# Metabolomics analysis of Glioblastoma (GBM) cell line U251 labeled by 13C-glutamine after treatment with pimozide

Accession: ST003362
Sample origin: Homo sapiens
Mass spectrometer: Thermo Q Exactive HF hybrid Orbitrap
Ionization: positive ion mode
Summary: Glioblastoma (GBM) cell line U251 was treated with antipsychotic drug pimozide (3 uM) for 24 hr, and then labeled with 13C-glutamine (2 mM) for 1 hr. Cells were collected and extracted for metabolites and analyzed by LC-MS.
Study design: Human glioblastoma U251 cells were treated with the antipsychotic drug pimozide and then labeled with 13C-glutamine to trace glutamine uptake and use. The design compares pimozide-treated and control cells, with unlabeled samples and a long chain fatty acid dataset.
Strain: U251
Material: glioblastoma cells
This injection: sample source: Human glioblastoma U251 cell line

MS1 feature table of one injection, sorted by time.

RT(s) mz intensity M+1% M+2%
269 214.050 2.0e5 - -
269 150.058 1.9e5 - -
269 419.189 1.9e5 - -
269 324.081 1.6e5 - -
269 106.114 1.5e5 - -
269 143.118 6.1e5 - -
269 141.958 2.3e5 - -
270 124.087 6.1e5 - -
270 103.806 1.8e5 - -
270 104.408 1.8e5 - -
271 88.112 1.0e6 - -
271 146.027 3.0e5 - -
271 205.126 1.8e5 - -
271 477.230 1.4e5 - -
271 838.621 1.3e5 - -
271 118.122 1.3e5 - -
271 120.102 1.3e5 - -
271 794.603 4.4e5 - -
271 796.618 2.6e5 - -
271 766.568 1.7e5 - -
271 836.609 2.6e5 - -
271 792.585 2.4e5 49 -
271 832.580 2.0e5 - -
272 795.605 2.4e5 - -
272 768.586 3.8e5 50 -
272 834.596 2.6e5 - -
272 837.611 1.5e5 - -
272 117.102 1.5e5 - -
273 313.143 1.3e5 - -
273 102.055 1.3e5 - -
273 835.599 1.5e5 - -
273 770.596 1.6e5 - -
274 810.595 8.4e5 - -
274 809.584 5.8e5 - -
274 807.568 1.8e5 - -
275 811.600 4.2e5 - -
275 744.589 3.2e5 - -
275 175.034 1.4e5 - -
275 808.581 1.1e6 - -
275 746.608 5.8e5 38 13
